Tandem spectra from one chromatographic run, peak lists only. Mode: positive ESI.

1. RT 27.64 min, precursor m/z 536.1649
299.0622 999
281.0515 746
149.0450 553
415.0372 454
344.9767 218
359.0290 164
167.0556 127
223.0637 125
221.0845 116
341.0184 98
239.0951 66
326.9666 49
225.0434 40
147.0661 39
503.1075 31
355.0682 21

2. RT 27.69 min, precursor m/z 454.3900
134.9869 999
391.2564 820
409.3938 475
436.2878 332
437.3298 199
394.2183 79
94.9947 69
412.9128 47
408.2795 42
107.1133 41
395.2743 36
355.1788 32
109.1160 30
100.0453 29
418.3398 27
354.4315 25
153.0639 22
410.4382 21
445.3864 21
422.3510 20
151.1251 20
173.1288 20

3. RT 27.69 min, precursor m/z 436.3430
100.1123 999
98.9843 402
436.3474 152
149.0229 71
210.9491 63
251.0488 60
212.9494 47
344.3078 40
394.8506 39
374.9111 38
390.2066 37
285.1739 37
392.0960 36
184.8911 36
118.1450 36
272.1773 35
123.8836 33

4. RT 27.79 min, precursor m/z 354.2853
103.0292 999
175.0495 728
337.2276 370
266.9547 110
336.3257 108
309.2759 38

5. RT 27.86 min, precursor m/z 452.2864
407.2344 999
434.3414 425
435.3962 237
389.3977 133
392.4803 68
396.1585 55
258.2825 54
378.2989 47
391.7593 46
407.9660 38
417.4299 34
183.1986 34
408.8640 34
433.4804 31
424.1446 30
191.1442 29
279.2076 29
350.2986 26
148.8324 24
347.1594 23
123.1427 23
137.0141 22

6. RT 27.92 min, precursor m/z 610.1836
355.0701 999
285.0097 306
221.0843 271
299.0622 193
149.0450 174
281.0514 141
239.0949 141
400.9849 112
415.0368 100
311.2941 71
418.9958 67
344.9761 49
266.9994 44
167.0552 38
225.0429 21

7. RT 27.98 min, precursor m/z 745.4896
191.1432 999
184.0736 301
135.0810 154
745.4791 110
149.0960 63
461.2055 46
101.1088 42
200.2551 37
453.5137 37
531.5654 36
515.5226 35
395.3701 34
315.1784 34
161.0458 34
285.0402 33
130.0453 33
297.6780 33
91.1189 32

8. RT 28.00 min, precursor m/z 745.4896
644.3325 999
700.4037 932
191.1379 549
588.3623 429
532.1479 323
727.6127 318
410.3358 208
647.6479 145
184.0812 102
325.0981 82
701.6311 81
604.6462 72
613.3336 71
728.7853 67
526.3048 50
163.0970 48
621.5289 44
599.4160 42
687.6329 41
573.4780 40
457.4430 39
651.4318 37

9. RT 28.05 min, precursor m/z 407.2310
295.1270 999
182.9598 205
277.0866 191
389.2872 65
111.1019 45
164.9261 31

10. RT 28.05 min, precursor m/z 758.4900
184.0735 999
299.0623 172
281.0518 118
359.0294 105
415.0371 99
149.0450 88
355.0703 83
341.0186 66
429.0880 55
221.0846 53
225.0429 35
239.0953 32

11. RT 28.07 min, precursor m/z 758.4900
280.9831 999
503.0983 928
429.0810 560
183.9588 472
340.9947 211
740.4813 202
355.0719 172
504.1721 158
573.5375 135
282.0052 97
699.5393 93
617.5569 89
698.5717 58
741.5758 47
430.1518 42
221.0864 40
415.1622 36
575.6423 34
660.7112 33
723.6719 32
713.5251 31
671.3136 30

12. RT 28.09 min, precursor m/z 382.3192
103.0577 999
175.0529 545
364.2271 403
337.1903 281
365.2260 158
322.2918 77
346.3004 73
270.1317 61
340.1961 52
324.1915 45
319.3871 45
347.2208 37
326.3395 31
283.2441 30
229.2296 24
296.2065 23
354.3105 20

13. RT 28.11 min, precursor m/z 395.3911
377.3470 999
151.1626 633
297.0441 613
109.0743 546
359.3676 536
281.0908 383
165.1510 376
193.1632 316
179.1739 312
137.0882 295
123.0477 287
111.1000 280
95.1030 225
191.1680 224
335.2726 222
235.1904 217
97.0617 201
233.1817 175
125.0643 166
351.3100 151
378.3099 128
275.3063 109

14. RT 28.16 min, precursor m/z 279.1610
204.9982 999
261.1396 245
149.0156 202
243.0812 80
167.0449 72
262.1837 46
223.1805 34
219.0775 29
145.1147 29
235.0607 26
221.2077 26
251.2264 22
237.0901 21

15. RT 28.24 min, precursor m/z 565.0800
371.1159 999
547.4136 291
460.2498 213
520.5577 186
546.4799 163
548.4703 120
459.4483 95
505.4308 95
433.4447 78
476.8799 71
341.2657 65
504.5430 65
519.4620 64
508.9466 56
355.2773 53
507.4556 53
417.0916 46
393.4139 43
449.4263 41
353.3320 40
480.8664 40
424.8435 40

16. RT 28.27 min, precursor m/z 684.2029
359.0288 999
341.0182 575
149.0449 528
225.0430 408
285.0097 397
221.0844 382
355.0702 254
299.0625 200
239.0949 185
281.0514 151
400.9851 140
167.0559 91
324.9856 77
418.9941 75
266.9992 51
223.0643 43
209.0106 38
415.0302 32
342.9988 30
207.0346 30
474.9909 29
314.7368 24

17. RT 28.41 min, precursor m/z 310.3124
293.2676 999
275.2192 512
292.1541 130
198.2249 65
226.2173 59
212.0719 51
123.1356 48
240.2428 42
149.1222 33
135.1335 29
268.9542 29
95.1339 29
163.1807 29
251.1071 26
142.1404 26
184.1790 25
254.2829 24
137.1296 24
222.0789 24
170.1308 23
193.2466 23
265.1685 22

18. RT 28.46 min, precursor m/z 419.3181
275.1131 999
401.2629 603
127.0747 526
293.1342 317
195.0992 141
265.2537 120
148.9981 112
374.2424 110
361.2630 94
345.1563 84
383.2957 75
356.2353 70
313.2023 60
363.1891 57
133.0455 53
373.3925 47
177.0824 44
375.3003 41
349.1428 40
251.1306 38
377.1216 37
357.3214 36

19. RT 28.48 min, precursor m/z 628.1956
371.0854 999
593.1232 342
445.1073 326
223.0054 310
355.0673 161
341.4217 104
611.0675 100
207.0512 72
610.1934 51
389.1801 36
297.0089 35
609.2760 34
371.9191 26
241.1188 25
342.3948 22

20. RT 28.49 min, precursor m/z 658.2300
373.0800 999
371.0760 594
447.0944 511
372.1056 439
595.1280 346
357.0664 338
223.0145 261
355.0594 186
446.1667 156
445.1670 153
225.0240 152
356.0966 149
224.0416 109
206.9881 101
431.1011 51
208.9838 48
299.1309 41
594.1773 38
390.9393 36
297.1288 34
429.1165 29
579.2386 27

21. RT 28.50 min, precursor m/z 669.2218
484.4803 999
651.4923 920
571.5440 904
613.3506 570
650.5962 485
446.9921 391
623.4451 326
652.9443 309
393.4545 280
341.3359 280
605.7218 255
195.0730 246
283.3082 224
335.2708 216
445.8685 214
418.1494 209
594.9706 209
593.4413 205
549.6188 200
383.3227 197
606.3303 197
441.2773 182

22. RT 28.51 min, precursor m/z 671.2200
573.5714 999
654.3146 816
611.3633 547
652.6317 518
653.4638 359
613.0742 324
331.3282 321
506.1382 318
415.2998 267
625.7232 265
639.6793 244
615.4442 226
381.2831 225
572.6880 209
482.3802 207
449.1401 185
484.4530 164
490.1005 149
610.5291 140
385.1654 139
486.4754 138
307.1732 136

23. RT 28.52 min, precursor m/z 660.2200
373.1122 999
375.1090 712
374.0958 525
449.1333 518
597.1591 473
357.0966 365
447.1682 329
372.1657 309
225.0531 257
223.0440 249
448.1338 244
371.1234 198
358.0787 190
359.1369 174
224.0218 145
356.0538 121
596.3340 92
208.9772 90
226.0026 82
355.1599 72
299.1709 60
391.2397 57

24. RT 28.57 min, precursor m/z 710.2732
692.5787 999
371.1480 871
691.6368 675
693.5115 613
525.5594 476
647.6437 455
674.1915 420
593.3698 389
666.5287 381
445.1550 374
599.4530 372
650.4456 358
612.7770 357
622.8301 347
327.2002 339
223.0996 331
651.5021 317
537.0385 265
610.8299 263
569.6716 261
506.3563 253
446.2475 248

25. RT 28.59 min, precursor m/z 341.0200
285.2383 999
267.1559 713
323.1680 705
324.9835 623
299.1741 430
281.1188 403
326.0030 310
95.1167 232
322.3167 217
97.1177 212
109.0882 204
123.1140 204
111.1477 182
81.1038 161
137.0684 132
324.2146 116
151.1313 103
193.1224 98
253.1560 95
295.2158 92
296.1690 89
125.1278 84

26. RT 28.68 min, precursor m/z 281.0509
263.1457 999
245.2330 143
235.2758 134
239.1265 117
264.2320 89
153.1661 76
123.1302 68
149.1316 65
105.0411 62
206.1645 57
207.0385 57
183.1356 57
223.1949 55
209.1538 55
197.1547 52
217.2034 51
167.1875 40
199.2091 39
211.2571 36
236.2037 35
240.1874 35
165.1027 34

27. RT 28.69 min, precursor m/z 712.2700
694.3885 999
652.5720 447
571.4828 392
373.1188 385
614.6072 325
656.2838 322
695.4224 286
667.3315 277
676.3792 275
625.2572 259
527.5899 254
595.1610 215
668.6930 197
649.4165 197
445.7259 190
508.5955 180
696.8391 178
443.3266 151
613.8483 145
364.3352 135
384.2558 134
281.2986 132

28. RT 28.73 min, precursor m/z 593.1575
355.0657 999
575.4839 547
574.5245 264
533.2010 213
576.5651 197
194.9119 175
577.2534 159
399.2772 125
585.0704 101
557.4728 91
487.3785 84
325.2963 76
499.5963 76
453.0709 64
569.9926 60
473.5053 60
313.0870 58
339.0956 58
507.9753 57
388.4235 55
519.2654 55
341.3123 55

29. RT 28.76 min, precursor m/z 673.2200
655.4702 999
656.3483 566
615.7823 237
525.5303 210
657.1567 206
381.2126 178
399.3615 175
596.0898 174
496.9738 168
638.4136 158
563.9836 156
469.3721 153
309.2353 149
355.2914 147
498.7012 142
575.4877 138
629.5804 135
449.1015 128
365.2015 128
654.5266 125
585.3790 124
626.1427 124

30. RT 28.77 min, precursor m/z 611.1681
357.0677 999
355.0704 626
356.0698 373
221.0846 325
285.0089 278
149.0448 260
287.0066 186
299.0630 159
301.0602 148
222.0852 116
417.0351 110
281.0503 109
402.9841 93
300.0651 91
239.0949 87
286.0099 86
420.9925 70
283.0458 68
400.9832 68
223.0789 64
225.0440 56
595.1216 47

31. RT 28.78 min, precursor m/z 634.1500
634.1515 999
633.1499 997
632.9299 8
632.9743 7

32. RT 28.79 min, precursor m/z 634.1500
616.5767 999
617.4232 980

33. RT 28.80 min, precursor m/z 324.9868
307.2336 999
265.1891 161
267.1247 135
279.2986 122
308.3486 84
280.2538 79
297.1201 61
123.0505 56
195.1783 56
268.1982 55
193.1252 53
283.2456 48
177.2285 48
179.1231 46
139.1393 42
249.0659 37
165.0289 37
281.2758 34
241.1350 34
181.2148 31
227.2078 30
262.0597 29

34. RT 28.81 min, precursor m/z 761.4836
184.0733 999
219.1742 127
185.0770 118
149.0450 35
125.0002 27
299.0617 24

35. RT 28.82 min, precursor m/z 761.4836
219.0795 999
744.4146 247
688.3517 143
184.0057 120
576.5072 114
743.4241 101
632.2360 99
203.1465 65
281.0843 26
506.1807 26
505.3681 26
575.7733 23
520.2630 23
185.0591 23
430.2413 21
589.5192 20

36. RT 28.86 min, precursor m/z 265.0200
247.1250 999
229.1422 210
219.1440 112
151.1442 90
207.2228 83
205.1472 75
191.1455 75
167.1103 67
123.1037 61
221.2248 56
109.1291 54
95.1211 49
163.1291 49
223.1286 47
135.0880 42
237.2895 41
137.1247 41
153.1147 37
159.0900 37
187.1935 36
248.1891 36
189.2235 35

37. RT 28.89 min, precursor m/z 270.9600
158.1541 999
159.1573 137

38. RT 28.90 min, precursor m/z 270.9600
253.1517 999
159.0614 400
210.9879 239
197.1241 164
254.2695 118
225.1640 114
235.2350 106
229.1422 104
230.0181 101
198.1754 83
252.2916 77
183.2311 74
215.1043 63
251.1463 49
212.1478 47
236.2547 46
226.9336 45
239.0746 41
127.0312 40
185.1742 39
196.1263 38
137.1319 37

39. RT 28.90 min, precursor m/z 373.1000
287.0071 999
357.0680 807
285.0103 231
286.0097 166
268.9960 155
301.0598 62
270.9758 62
283.2625 47
341.0361 40
149.0449 37
283.0490 32
266.9994 30
267.9985 28
197.0411 27
299.0617 22
229.1854 21

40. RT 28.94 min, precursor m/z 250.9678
233.1400 999
175.0035 342
215.1067 186
117.1182 161
209.1469 141
205.1888 139
193.1043 96
191.1940 79
195.1248 78
163.0847 69
222.9047 64
150.0638 63
137.1155 61
161.1034 57
159.1779 53
139.1553 52
178.1221 50
149.0603 50
135.0986 32
150.9995 31
155.1425 31
165.0891 29

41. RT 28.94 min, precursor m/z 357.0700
357.0682 999
287.0071 390
286.0102 128
285.0101 124
268.9965 56
270.9753 19
267.9995 17
341.0369 17
266.9992 16

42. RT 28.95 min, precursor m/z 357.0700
268.9949 999
267.9625 275
266.9633 269
341.0761 74
339.3185 57
245.1705 56
287.0760 51
115.0379 33
270.9666 26
283.2222 21

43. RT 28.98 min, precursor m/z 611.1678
356.0705 999
355.0701 617
285.0099 248
221.0841 248
299.0620 200
286.0096 196
149.0449 194
401.9843 147
222.0845 145
281.0510 139
300.0629 133
239.0951 129
419.9979 117
416.0396 115
400.9864 98
282.0505 97
240.0962 62
167.0561 39
183.9915 36
113.1244 34
267.0013 32
527.0848 31

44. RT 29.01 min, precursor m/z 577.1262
355.0038 999
220.9949 766
559.5614 608
489.0639 386
281.1017 382
558.5144 375
415.0490 304
517.3957 291
560.4482 258
341.2785 135
265.1208 128
503.3892 122
519.4356 120
457.3751 96
569.1428 92
533.0419 87
501.4735 87
247.2714 81
516.5404 81
478.4921 77
447.4091 75
239.2261 75

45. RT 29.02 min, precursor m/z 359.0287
289.0044 999
287.0072 885
288.0080 286
270.9939 130
343.0315 64
268.9951 52
272.9711 43
95.0868 41
138.9935 40
104.9234 34

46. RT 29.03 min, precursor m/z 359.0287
341.2482 999
271.0564 287
269.1201 204
299.0187 152
314.2585 147
342.2227 139
343.2385 102
270.0722 90
285.2604 73
313.2414 59
315.1003 54
272.1783 49
247.1684 42
300.9980 41
296.1667 36
123.0784 34
287.0616 29
217.1277 28
323.3462 25
181.0718 23
289.0150 21
245.1374 21

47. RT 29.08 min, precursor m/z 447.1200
361.0264 999
343.0164 559
149.0449 278
360.0302 169
167.0009 140
359.0283 128
341.0190 126
342.0177 107
431.0863 100
148.9904 88
151.0410 77
149.0233 71
167.0550 39
225.0450 36
296.1380 36
150.0425 35
112.1061 34
344.9930 33
342.7554 31
239.9150 29
129.9958 27
148.8787 25

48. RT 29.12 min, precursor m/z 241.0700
223.1304 999
205.1437 190
195.1360 141
181.0616 107
223.9785 67
183.2107 56
196.1406 33
135.1142 28
167.0837 25
187.1287 25
177.1909 25
163.1785 25
209.1846 24
121.0828 23
149.0627 20

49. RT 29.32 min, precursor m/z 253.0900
235.1998 999
211.0591 991
195.0845 808
193.1371 162
207.2252 135
217.2732 120
197.1250 81
236.0285 71
225.2719 62
169.1248 59
155.1677 55
137.1616 54
179.0560 48
181.2119 38
189.2141 35
175.0699 35
177.0217 29
109.1128 29
211.9406 26
111.1127 25
123.1014 23
135.1564 22

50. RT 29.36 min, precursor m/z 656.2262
371.0610 999
445.1263 362
355.0421 333
223.0196 272
593.0693 231
206.9858 76
297.0234 49
371.6906 46
389.1134 28
429.0882 28
281.1559 22

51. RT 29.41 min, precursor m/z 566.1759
521.0259 999
548.4965 283
281.0361 262
297.0547 234
299.0691 185
223.0602 148
503.3378 138
372.1000 118
461.1165 101
547.5986 82
549.7108 52
371.1290 52
519.7164 46
530.4188 46
508.5050 45
478.1374 35
468.4068 33
506.4730 33
301.2179 30
521.7478 29
392.3795 27
485.6802 27

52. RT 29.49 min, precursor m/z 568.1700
523.3416 999
505.3788 513
550.4724 480
551.4312 320
463.3419 236
522.7398 184
299.0815 159
481.2410 133
549.5320 120
507.5452 119
508.5262 119
297.1192 108
283.0334 102
465.4457 83
427.3808 80
504.7249 74
487.5289 68
223.0833 59
510.5211 57
521.8901 52
267.2090 52
545.9222 51

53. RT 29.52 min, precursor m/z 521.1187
503.4267 999
281.0431 686
374.0992 405
502.4028 387
461.3934 263
299.0065 263
475.3736 259
297.1303 255
504.3341 220
223.1031 212
415.3277 199
416.1544 181
476.3824 114
195.1203 111
458.3216 108
372.9794 106
433.1482 101
169.1540 100
477.4851 92
121.1331 83
485.5656 82
445.3192 77

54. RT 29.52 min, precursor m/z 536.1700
299.0623 999
281.0516 724
415.0372 543
149.0451 480
359.0291 138
344.9767 132
167.0556 102
221.0846 101
223.0639 99
341.0182 96
503.1071 72
239.0952 57
326.9653 43
225.0428 24
147.0657 23
355.0705 21
297.0848 20

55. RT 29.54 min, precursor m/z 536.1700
519.1121 999
503.1355 354
281.0486 216
519.8315 42
281.6915 21

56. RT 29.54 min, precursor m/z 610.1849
355.0702 999
285.0100 360
221.0844 290
299.0621 214
149.0450 178
239.0952 149
281.0516 146
400.9847 143
415.0368 92
418.9951 71
344.9765 56
266.9993 45
167.0555 44
225.0434 31

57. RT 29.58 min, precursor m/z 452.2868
407.2366 999
434.2526 561
435.2555 453
389.2412 136
392.2173 135
179.0204 82
371.3446 76
393.1391 53
410.9394 51
407.9962 46
118.8846 45
444.1395 39
409.2209 38
258.2633 38
296.1304 38
191.0851 38
353.2590 37
255.0718 36
406.2263 35
201.0341 34
239.0572 33
223.1378 31

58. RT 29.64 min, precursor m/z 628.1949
341.3228 999
371.1600 619
342.3379 289
445.2372 245
593.2189 245
610.5612 230
223.0036 217
611.5058 173
355.0692 170
609.5340 129
583.4749 115
269.1649 82
565.4268 81
505.1958 80
207.0321 74
570.1101 70
343.1877 65
433.1689 62
567.6496 56
592.1485 55
529.4602 51
584.5613 46

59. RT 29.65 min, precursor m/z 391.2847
148.9532 999
279.1161 971
261.0395 475
113.0676 440
233.1562 295
167.0744 180
289.2253 177
141.1252 156
85.1199 111
373.2458 89
251.0762 50
307.2095 41
275.2027 40
247.2081 40
288.2929 22

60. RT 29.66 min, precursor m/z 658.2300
373.0747 999
371.0974 618
447.0892 511
595.1098 464
372.0851 372
357.0744 353
223.0096 323
355.0215 223
392.3638 193
445.1723 180
225.0015 177
446.2103 174
267.1342 139
356.0917 129
224.0951 127
517.5136 98
297.0746 84
640.5627 83
207.0632 67
208.1596 63
391.1126 55
299.1801 54

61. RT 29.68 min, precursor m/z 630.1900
612.4740 999
420.3803 661
341.3080 402
573.3587 391
373.1022 384
595.2031 383
611.5397 363
613.4032 325
345.2066 324
445.1490 226
570.2921 207
371.1648 202
489.4296 198
574.4036 184
342.2757 170
343.3183 159
585.5757 154
225.1932 138
572.4685 132
586.5942 127
392.3268 123
567.5760 123

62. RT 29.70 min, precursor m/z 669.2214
571.5106 999
651.5336 878
484.4680 639
606.5699 439
588.4103 394
650.7115 340
605.8050 292
609.2906 286
624.6184 217
355.3934 186
613.4591 183
610.6766 176
611.5865 175
660.4107 172
563.6719 166
593.5315 163
495.4869 155
341.2158 151
572.7102 145
623.7100 139
423.2936 135
549.5768 133

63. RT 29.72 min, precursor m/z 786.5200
601.5841 999
645.6384 292
768.6429 270
184.0323 160
769.6567 121
727.5035 119
502.3570 87
208.0329 73
743.3656 61
614.5594 59
520.4387 57
688.6680 52
604.8543 51
751.2742 50
750.2050 49
728.6172 47
726.5599 43
687.4459 39
705.5256 37
701.9857 37
757.0123 34
710.8309 32

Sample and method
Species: Mus musculus
Acquired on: LTQ Orbitrap Velos
Study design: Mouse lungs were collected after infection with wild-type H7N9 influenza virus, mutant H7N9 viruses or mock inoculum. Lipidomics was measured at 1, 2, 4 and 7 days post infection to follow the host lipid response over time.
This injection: time: 4 days; material: lung; method: lipidomics LC-MS/MS positive mode, LTQ Orbitrap Velos
Project: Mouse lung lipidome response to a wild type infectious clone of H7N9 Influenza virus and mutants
